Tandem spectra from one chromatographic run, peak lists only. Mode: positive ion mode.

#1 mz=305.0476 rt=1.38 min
120.9660   22
142.9496   6
151.0638   7
159.0347   12
171.0000   8
177.0665   9
188.1274   7
189.1276   47
207.0732   99
213.0256   28
217.0577   70
217.1572   9
229.0005   7
245.0919   18
246.9738   12
259.0103   21
259.0666   100
259.2398   12
263.0999   18
277.0718   6
287.0791   10
287.0980   27

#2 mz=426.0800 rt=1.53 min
155.0818   11
211.9854   48
253.9964   75
254.0198   12
271.9542   11
272.0075   100
292.0131   21
297.0047   12
297.0248   18
305.9850   11
306.0757   13
309.9961   10
333.9977   12
362.0672   46
364.0752   17
366.0959   21
380.0696   18
380.0916   19
380.1107   9
407.9454   11
408.0767   85
408.1152   27

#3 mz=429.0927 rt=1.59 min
147.0654   8
155.0790   9
193.0304   6
229.0054   33
244.9760   7
274.9735   8
275.0017   10
275.0263   68
275.0579   6
275.1170   6
293.0381   21
301.1488   22
309.1729   7
341.0193   100
341.0678   6
347.1078   23
365.0819   7
383.0786   39
393.0856   15
399.0599   6
411.0938   9
429.0980   95

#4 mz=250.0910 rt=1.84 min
130.9768   4
136.0617   31
145.9651   10
146.0010   2
146.9763   3
157.9681   3
158.0019   18
158.0345   2
158.9727   22
159.9829   3
160.0165   5
161.9606   4
173.9970   3
176.9843   3
186.9917   2
188.9846   6
204.0076   36
204.0412   2
204.0815   3
220.0094   2
232.0822   3
250.0941   100

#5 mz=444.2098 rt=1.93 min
70.0661   7
155.0815   7
166.0847   16
189.0851   12
246.9721   6
248.9740   9
254.0340   13
256.1304   13
286.1398   100
289.9806   7
289.9994   7
290.0208   6
290.0890   7
314.0377   11
356.0307   24
356.0733   8
397.9536   7
398.0425   29
400.0381   18
416.0487   10
426.2070   10
444.2145   54

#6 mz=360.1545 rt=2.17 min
125.0692   5
140.9909   5
145.0503   15
153.0637   5
163.0613   17
211.9892   12
241.9997   7
242.0338   6
253.9996   52
254.0353   37
255.0069   10
256.0129   5
269.0340   6
271.2677   8
272.0082   100
272.0433   9
272.2724   24
290.0305   6
313.9699   7
314.0630   11
325.1109   11
342.0928   12

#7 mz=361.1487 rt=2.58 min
177.0630   20
207.0740   100
227.0309   15
230.0004   11
244.0979   8
254.0380   14
254.9992   20
255.0401   10
256.0061   8
257.0060   12
261.9802   9
269.0456   13
271.0229   15
272.0110   13
273.0161   33
273.2751   16
297.8634   14
299.0236   10
303.0873   10
314.9969   9
315.1762   9
343.1758   14

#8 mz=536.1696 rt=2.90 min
147.0674   9
166.0841   11
221.0830   8
281.0508   100
293.9995   4
299.0583   8
324.0222   8
326.9662   10
338.0881   7
341.0155   18
346.1219   5
363.8940   5
364.0945   6
367.0888   4
382.0218   6
382.0956   13
415.0378   41
453.8531   4
503.0882   8
503.1258   12
519.1182   5
519.1299   12

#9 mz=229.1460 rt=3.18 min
124.9694   6
129.0542   4
136.9298   11
141.0923   6
141.1242   4
141.9544   4
151.0387   5
153.0038   10
159.9559   7
173.1294   4
181.0336   27
182.9677   19
183.0092   5
183.0494   100
183.0987   5
187.9867   24
193.0902   4
199.0448   5
201.0593   30
211.0587   10
211.1358   8
229.1499   74

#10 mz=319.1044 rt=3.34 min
84.9597   9
143.0004   8
157.0510   13
160.0928   7
173.0126   100
188.9812   7
200.8591   11
207.0698   20
215.0218   8
221.0893   25
227.0025   7
231.0568   16
243.0201   6
258.8534   6
259.2434   8
273.0406   10
273.0656   8
273.0881   14
300.8766   8
300.9165   6
301.1204   13
319.1073   14

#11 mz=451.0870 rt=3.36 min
239.0323   35
250.9690   3
277.0188   5
279.0034   4
295.0343   4
297.0221   100
306.9681   5
315.0325   10
335.0557   6
345.0201   3
353.1244   4
355.1255   3
361.0607   4
393.1067   13
404.9636   6
405.0741   5
405.0909   4
407.0766   4
414.9202   3
433.0920   4
433.1249   3
451.0835   5

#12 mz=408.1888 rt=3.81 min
166.0868   41
189.0858   59
210.0169   33
211.9885   51
254.0081   92
297.0033   26
303.9697   24
308.9819   19
316.0013   33
320.0043   21
320.1124   27
321.9917   24
324.1516   60
350.0178   21
354.1612   30
362.0120   100
362.0658   63
362.0825   34
364.0935   30
366.0598   18
372.1782   40
390.1797   19

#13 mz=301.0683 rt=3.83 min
125.0695   4
146.9953   3
155.0787   9
197.0178   3
209.0047   5
211.0167   28
212.0296   3
213.0205   6
213.2198   8
227.0099   6
228.0133   8
239.0342   10
242.9945   4
255.0052   100
256.0068   51
257.0491   5
260.0174   3
267.0022   5
273.0246   5
283.0518   9
285.0450   27
285.0718   5

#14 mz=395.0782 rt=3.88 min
155.0801   30
185.0456   10
222.9242   12
239.0316   34
240.9257   14
241.0333   13
241.0671   28
278.9550   15
291.0020   33
297.0231   34
306.9747   54
311.1596   100
335.2108   11
341.1629   12
341.1808   13
359.1806   28
376.9916   21
377.0785   13
377.1339   14
377.1902   13
377.2102   13
395.0818   88

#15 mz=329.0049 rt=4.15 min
98.9845   55
127.0849   20
155.0803   84
174.9926   66
176.9880   42
226.1529   31
237.0650   17
237.0774   25
239.0413   20
241.0521   24
241.1570   22
251.0026   19
253.0040   34
254.1480   66
271.2637   100
283.0518   90
283.1111   23
293.1153   26
301.1334   19
311.1225   25
311.1372   18
312.1661   20

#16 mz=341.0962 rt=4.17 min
155.0800   6
169.0946   4
173.0927   5
182.0778   100
197.0818   4
224.9823   4
237.0732   4
253.0485   17
253.0904   4
258.9957   5
277.0233   8
283.0614   12
283.1062   3
295.0454   20
295.1403   4
300.0369   6
321.0323   4
323.0213   5
323.0680   4
323.0990   3
323.1234   4
341.0945   58

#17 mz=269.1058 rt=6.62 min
137.0636   6
171.1096   44
179.0359   8
181.0528   33
195.0356   6
199.0578   5
207.0326   29
210.9834   4
211.1051   24
213.1677   6
222.9594   4
223.0616   62
223.1666   8
225.0322   22
227.0940   32
236.0815   6
250.9881   5
251.1431   6
251.1674   5
251.2045   5
252.9704   5
269.1018   100

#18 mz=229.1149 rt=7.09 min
124.9695   5
136.9307   4
141.0921   3
141.9484   3
153.0027   9
155.1074   4
159.9569   6
169.0944   4
171.0112   3
171.1118   21
181.0332   28
182.9672   8
183.0130   3
183.0497   100
183.1112   17
187.9868   18
199.0441   6
201.0596   27
211.0535   9
211.1052   7
211.1270   6
212.1139   3

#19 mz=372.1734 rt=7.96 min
73.0484   6
266.9997   16
268.0001   42
282.0511   4
286.0093   2
355.0714   3
356.0714   100

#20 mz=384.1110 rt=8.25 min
116.0717   4
155.0810   6
183.9185   4
234.0567   6
241.1243   3
249.8689   9
250.1065   4
252.0731   100
254.0246   6
269.1263   21
270.1450   32
295.9810   7
296.1014   7
320.0060   5
322.0093   5
324.0110   5
324.0375   6
326.0534   9
338.0200   11
366.1673   11
366.1969   8
384.1144   78

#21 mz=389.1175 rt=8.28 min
149.0460   14
207.0337   20
209.0088   3
223.0622   39
255.0637   15
266.9969   8
267.0110   3
267.9995   21
281.0529   40
282.0501   4
297.0826   6
297.8581   4
300.9915   3
301.0475   3
301.0705   3
301.1346   14
343.1288   4
355.0690   6
356.0719   100
371.1086   6
371.2191   3
372.1018   22

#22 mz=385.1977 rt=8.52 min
127.0491   6
147.0648   10
173.0569   12
207.0321   12
215.1372   5
216.0982   6
221.0822   9
223.1063   8
244.0930   9
244.1668   8
253.0789   10
255.1146   15
265.0282   4
281.0504   68
295.1096   12
301.1191   100
301.1916   7
331.1293   12
339.1010   5
349.1435   31
376.1920   4
385.1992   10

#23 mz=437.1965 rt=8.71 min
86.0599   12
159.0766   11
187.0683   13
189.0877   100
190.0923   26
201.0879   11
227.0975   11
266.1086   9
269.0772   12
276.1177   7
316.1251   13
337.1450   16
338.1345   10
364.1271   15
364.1514   10
373.1497   22
390.9947   34
394.1502   13
419.1241   19
419.1757   9
428.1897   7
437.1944   28

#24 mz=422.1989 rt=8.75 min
141.0618   13
159.0767   22
171.0732   9
173.0913   9
188.0649   8
189.0872   15
234.0826   9
240.1000   12
286.1380   10
313.1978   9
329.1824   43
346.0279   12
357.9827   12
358.0018   12
368.1689   17
375.9950   22
376.0834   14
376.1392   11
404.1313   10
404.1706   12
416.2214   10
422.2017   100

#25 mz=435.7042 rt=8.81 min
143.1184   100
144.1230   26
171.0840   21
171.1116   50
225.1137   20
226.1107   29
260.1141   21
269.1222   82
318.1083   31
318.1291   23
319.1100   19
319.1246   23
330.0358   20
332.1553   24
350.1431   41
351.1562   45
363.1664   31
372.0480   38
390.0744   43
398.2027   56
418.1564   62
435.7014   23

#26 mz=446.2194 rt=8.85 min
73.0478   3
147.0650   7
148.0652   4
189.0853   2
207.0315   2
208.0332   3
276.1218   5
325.9900   6
341.0166   31
342.0172   100
360.0311   2
430.0895   23

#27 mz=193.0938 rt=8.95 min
132.0444   3
133.0457   25
133.1027   6
135.0639   10
145.9617   7
146.9640   7
146.9781   10
146.9933   24
147.0581   17
147.9766   17
149.0512   14
165.0715   11
165.1041   4
175.0526   7
175.0609   29
175.1077   11
175.1479   44
193.0964   100

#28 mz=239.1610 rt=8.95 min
57.0724   1
123.0034   6
151.0274   3
155.0915   2
163.0647   5
165.0126   10
169.0422   8
185.9005   2
192.9331   5
193.0435   11
197.0750   10
197.9170   5
221.0817   3
239.1649   100

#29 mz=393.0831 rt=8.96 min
70.0636   5
145.0631   15
150.0294   7
159.0718   7
172.0676   16
189.0890   6
231.1662   19
238.0823   4
259.0555   9
278.0883   9
301.0941   5
309.1796   100
328.6739   32
329.1552   10
329.2000   7
339.1846   46
347.0922   28
357.1992   55
357.2293   8
375.2095   9
375.2319   4
393.0869   6

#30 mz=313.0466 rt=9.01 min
91.0543   26
136.9293   33
142.9476   42
149.0220   42
169.0971   16
207.0352   16
209.0228   11
223.0633   15
224.9823   66
225.0439   20
242.9866   14
249.1449   10
254.9852   11
255.0378   12
255.0638   100
257.2455   13
267.0603   48
267.1157   13
269.0669   11
272.0424   24
273.0844   12
275.0778   11

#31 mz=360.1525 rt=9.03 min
129.1014   23
145.0479   97
163.0590   100
184.1676   20
228.0467   21
243.0279   22
256.0575   22
268.0646   44
270.0503   19
270.0658   23
271.2624   59
272.0541   19
272.1291   30
272.2656   97
273.0407   61
302.1382   27
314.0613   39
325.1061   31
325.1198   23
342.0930   19
342.1953   37
360.1568   84

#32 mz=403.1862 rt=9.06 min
129.0189   15
185.0788   14
217.1523   7
252.8330   18
255.0673   12
258.0990   8
259.1186   9
259.1497   21
273.1013   11
286.1337   8
290.1316   7
290.1518   9
315.0606   17
339.1294   37
357.0100   9
357.0529   26
357.0783   34
385.1855   67
385.2119   27
394.1878   18
394.6676   19
403.1849   100

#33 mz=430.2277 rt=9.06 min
86.0623   5
86.0983   10
159.0777   6
189.0873   100
226.1172   3
242.1590   4
302.1747   5
327.1970   4
327.2187   4
338.0479   3
338.0646   10
341.0228   3
342.0165   10
350.1696   3
355.1758   4
366.1165   3
394.1271   18
394.1532   5
394.1870   4
412.1371   5
412.1628   5
412.2295   5

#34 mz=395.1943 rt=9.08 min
86.0646   9
101.0708   11
129.0684   8
129.0972   6
143.0782   7
143.1168   14
173.1303   7
213.0952   6
230.0654   6
286.1382   6
287.1348   16
291.0413   8
307.1106   7
310.1498   45
331.1658   41
343.0671   7
349.0974   11
349.8132   7
359.1820   9
386.1631   7
386.6833   15
395.1951   100

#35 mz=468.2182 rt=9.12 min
191.0672   31
252.1104   32
297.9787   62
309.1503   40
346.0201   38
349.1756   17
354.1788   17
363.1106   17
376.0328   57
381.1309   35
382.1808   27
404.0890   18
404.1814   100
424.1753   14
424.2087   19
430.7062   28
431.0971   19
432.6965   71
432.7086   14
433.2162   14
450.1266   19
459.7047   44

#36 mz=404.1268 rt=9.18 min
213.9664   50
233.9863   9
270.0279   23
270.0443   26
270.0682   67
271.0335   32
271.0450   40
275.0342   9
289.0385   9
316.0594   29
316.0753   100
334.0862   14
340.1269   15
344.1906   11
344.2081   30
344.2253   9
353.1656   11
358.0556   11
358.1072   45
376.1303   11
386.1834   55
404.1304   18

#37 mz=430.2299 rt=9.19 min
86.0987   6
136.0544   3
189.0861   100
214.1471   2
242.1565   2
274.1355   4
286.1360   2
302.1726   5
327.1585   2
337.1751   3
338.0602   2
338.0862   3
342.0206   6
394.1264   15
394.1801   4
412.1380   3
412.1912   4

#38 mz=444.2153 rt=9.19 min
70.0648   35
155.0728   26
169.1320   46
173.0523   28
242.1427   33
252.0946   100
270.0939   35
272.1172   35
272.1583   69
283.1746   94
286.1435   36
299.1114   48
341.1829   26
355.9818   40
369.1732   67
395.1771   42
412.2076   21
413.2058   71
413.2317   57
413.6591   57
426.1772   58
426.2268   72

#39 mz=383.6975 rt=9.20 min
70.0681   61
86.0571   4
101.0723   6
112.0846   4
130.0808   5
140.0867   5
142.1010   3
143.0815   5
156.0952   4
189.0845   27
189.1026   6
214.1159   3
214.1306   8
235.1434   16
252.0715   37
286.1397   89
311.1748   7
320.1779   100
323.1861   6
325.1445   6
346.1752   3
346.1970   4

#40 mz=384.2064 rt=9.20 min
70.0656   4
86.0610   2
101.0710   3
129.0631   4
129.1027   3
143.0832   5
171.0800   3
189.0856   4
226.1613   3
235.1425   4
244.1688   5
252.0698   11
286.1300   3
287.1330   4
301.1859   4
301.1975   6
311.1817   5
319.1658   4
320.1788   100
320.6791   10
372.2284   5
384.2013   4

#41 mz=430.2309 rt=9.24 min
86.0972   4
189.0858   100
242.1486   4
272.1591   3
288.1554   3
302.1662   3
327.2039   3
338.0686   7
342.0186   3
394.1281   16
412.1400   2
430.2247   10

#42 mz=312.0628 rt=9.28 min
180.0878   35
185.0847   2
188.0060   3
195.9490   3
222.0844   4
224.0621   3
225.0182   2
225.0352   3
227.0443   37
229.2052   2
243.0495   3
245.0707   7
253.9804   3
266.0335   4
267.1000   2
271.0382   100
285.0472   2
289.0419   7
289.0592   8
294.1307   3

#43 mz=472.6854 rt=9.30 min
70.0659   23
155.0857   26
171.0740   50
173.0988   27
187.1070   100
244.1359   33
245.1234   20
276.1059   62
276.1234   21
281.0772   30
302.1339   22
306.8694   18
318.7917   18
357.1929   19
398.1573   20
401.1781   20
415.1385   26
427.0664   44
430.2050   18
435.0337   21
450.2097   22
454.1338   22

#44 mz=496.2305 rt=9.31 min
143.1170   13
171.1119   9
172.1055   6
187.1113   11
189.0868   9
259.1150   94
260.1192   100
268.0922   6
354.2260   6
381.1733   49
415.2075   8
415.2190   6
432.1810   7
441.8046   13
442.7811   10
442.8087   21
447.1663   7
478.1567   8
478.2365   9
479.1595   9
487.1885   7
496.2348   10

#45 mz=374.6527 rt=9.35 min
75.0461   6
183.1098   12
259.1141   14
266.1131   15
266.1320   4
268.9786   15
269.0045   27
270.0000   15
270.9991   41
289.0002   4
311.1747   28
312.1249   4
357.0621   33
357.0848   13
358.0558   13
359.0403   9
359.0645   100
359.0965   13

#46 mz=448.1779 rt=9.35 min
141.0659   5
159.0784   8
172.1091   6
187.0709   8
189.0871   21
208.0288   6
277.1311   5
286.1414   7
327.9900   7
341.0153   10
342.0185   22
342.0440   5
343.0181   28
344.0147   100
346.1339   6
390.6872   6
401.6570   11
430.1022   9
430.1209   6
432.0850   21
432.1142   7
439.2162   7

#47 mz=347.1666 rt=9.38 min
171.1095   5
189.0856   12
189.1266   37
209.0621   5
227.0681   2
255.0631   57
259.1162   100
259.2140   2
260.0210   4
265.1398   2
271.0326   2
271.0680   5
272.0381   2
273.0688   3
273.0834   7
283.1148   6
301.0868   2
301.1060   2
301.1385   8
311.1504   4
329.0945   2
342.1947   3

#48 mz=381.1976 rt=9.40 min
70.0667   36
129.1006   100
155.0842   34
171.1183   32
226.1573   31
227.1166   35
235.1414   85
244.1657   68
264.1427   35
283.1753   27
294.1423   39
301.1911   56
302.1865   47
308.1440   38
323.0739   29
335.0270   55
363.0724   31
372.1816   84
372.2140   78
372.2349   34
373.2123   58
373.2383   26

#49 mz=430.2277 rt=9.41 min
86.0962   5
189.0851   100
230.0997   3
242.1496   4
286.1651   2
302.1710   4
338.0640   9
341.0163   2
384.0798   3
394.1295   14
412.1256   3
430.2230   10

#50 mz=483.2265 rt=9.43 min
155.0825   15
159.0805   17
197.1112   21
222.0879   21
223.0556   14
247.0683   17
255.0645   22
275.0767   29
276.1190   40
281.1105   30
298.1008   24
301.1829   15
303.1370   54
313.0524   100
366.1974   24
391.1697   41
395.1378   16
443.6669   17
450.1162   31
465.1612   23
465.1931   77
474.6677   31

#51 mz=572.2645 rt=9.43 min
70.0698   26
155.0790   76
171.0746   64
187.1222   25
189.0799   76
189.0984   25
197.1266   9
200.1091   26
215.1349   18
254.1465   49
260.1224   10
329.1747   100
357.1914   12
401.9793   37
414.1873   25
414.2074   25
479.2364   67
484.1660   27
538.2465   14

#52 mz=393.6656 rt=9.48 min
70.0667   59
130.0478   21
171.0780   18
175.1143   19
188.1144   17
241.1292   18
242.1128   30
242.1253   16
244.1289   100
258.1152   43
288.1295   19
310.1892   27
325.1583   46
326.1787   17
329.1573   30
329.1839   20
339.1604   24
342.7005   17
356.1957   38
383.1536   20
384.2113   24
384.7289   28

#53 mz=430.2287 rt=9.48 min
86.0982   4
189.0867   100
214.1565   3
242.1493   7
302.1758   3
327.2082   2
338.0694   9
346.1410   3
394.1268   11
394.1536   3
412.1337   2
430.2345   11

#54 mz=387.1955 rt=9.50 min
173.0889   29
187.1089   46
189.0881   37
191.1022   43
199.1699   28
210.9284   45
217.1117   56
257.2419   100
282.0551   30
283.0491   64
285.0474   41
286.1406   38
288.1296   30
299.0927   58
299.1414   31
299.3000   69
317.1495   32
324.1296   32
341.1089   37
351.1531   33
369.1130   51
369.2097   30

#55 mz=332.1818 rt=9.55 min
70.0680   27
142.0990   24
156.0961   16
175.1226   19
199.1077   15
214.1276   41
220.1237   16
232.1186   19
255.1434   13
256.0458   16
269.1507   13
272.0897   100
272.1754   13
278.1491   29
281.0921   15
295.0833   19
296.1074   16
301.1013   16
304.0955   17
310.1047   28
329.1937   97
330.1975   14

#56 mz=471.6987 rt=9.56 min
143.0778   11
159.0805   14
171.0750   14
173.0943   9
187.1048   10
189.0906   29
270.1069   71
271.1040   13
284.1634   15
299.1996   17
300.1155   11
317.1843   9
318.1281   11
323.1440   14
326.1463   17
327.1299   29
400.2051   9
440.1763   100
440.2099   19
441.1740   9
441.2134   13
454.1966   10

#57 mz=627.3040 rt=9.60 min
127.0858   4
155.0791   10
189.0853   16
266.1147   5
268.1291   4
285.1489   4
286.1389   100
302.1355   4
303.1382   4
342.1759   9
343.1610   37
394.2079   7
411.2374   4
439.2261   10
453.2114   11
454.1975   8
471.2192   21
472.2000   7
473.2018   13
552.2643   4
570.2577   6
609.2779   12

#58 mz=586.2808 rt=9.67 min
199.1040   21
217.1138   19
254.1098   20
285.1625   11
286.1302   18
313.1619   12
343.1462   19
352.1569   16
357.1746   15
357.1908   11
369.1891   32
370.1646   18
370.1792   12
387.1784   32
387.1988   11
416.1628   12
416.1986   10
453.1975   27
453.2175   12
471.2168   31
568.2593   26
586.2831   100

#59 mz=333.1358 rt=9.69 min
157.0344   6
171.1129   23
174.1098   9
176.9919   6
188.1282   22
232.1152   8
240.0861   6
245.0874   8
257.0516   5
269.0804   5
270.1379   5
273.0904   6
273.1945   5
281.1055   6
282.1091   6
287.0605   6
287.1537   7
297.0965   5
297.1775   6
305.1293   9
315.1787   6
333.1325   100

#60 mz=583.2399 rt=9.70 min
70.0675   34
157.1086   26
171.0775   29
189.0884   100
242.1262   34
260.1132   41
409.1691   25
468.2072   27
483.6951   69
484.1889   35
488.2614   21
488.7728   21
519.1494   48
521.9113   22
525.7490   29
525.7910   29
537.1667   22
565.2400   22
566.2676   30
574.2178   23
574.7789   90
575.2740   23

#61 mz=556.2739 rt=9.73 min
187.1081   17
224.1074   4
226.1198   3
242.1208   3
244.1278   14
255.1171   4
295.1396   5
313.1448   3
313.1560   3
324.1762   3
342.1732   4
352.1565   21
370.1714   28
410.1960   7
428.2148   48
449.2128   9
467.2436   5
485.2437   8
520.2507   3
538.2414   4
538.2779   7
556.2726   100

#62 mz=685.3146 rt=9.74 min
171.0736   12
173.0906   7
188.1010   7
189.0864   9
272.1237   9
286.1379   100
369.1781   12
371.1627   7
382.1712   16
387.1875   9
400.1738   14
400.2009   9
410.1653   17
424.1836   7
446.1881   27
527.2404   36
539.2498   24
552.2359   9
557.2557   98
667.2567   9
667.3051   20
685.3157   82

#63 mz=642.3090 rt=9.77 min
155.0818   2
171.0738   3
187.1067   20
244.1296   7
286.1384   4
357.1782   100
438.1979   3
456.2036   4
456.2207   5
486.2003   4
553.2672   3
624.2777   2
624.3170   4
642.3030   49

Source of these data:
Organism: Aspergillus sydowii
Acquired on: TripleTOF 5600
Study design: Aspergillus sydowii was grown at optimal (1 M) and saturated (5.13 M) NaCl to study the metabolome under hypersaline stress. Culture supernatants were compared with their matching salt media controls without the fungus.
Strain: EXF-12860
Time: 4 days
Treatment: 1 M NaCl (optimal)
Method: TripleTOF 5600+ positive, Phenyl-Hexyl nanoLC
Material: culture supernatant
Data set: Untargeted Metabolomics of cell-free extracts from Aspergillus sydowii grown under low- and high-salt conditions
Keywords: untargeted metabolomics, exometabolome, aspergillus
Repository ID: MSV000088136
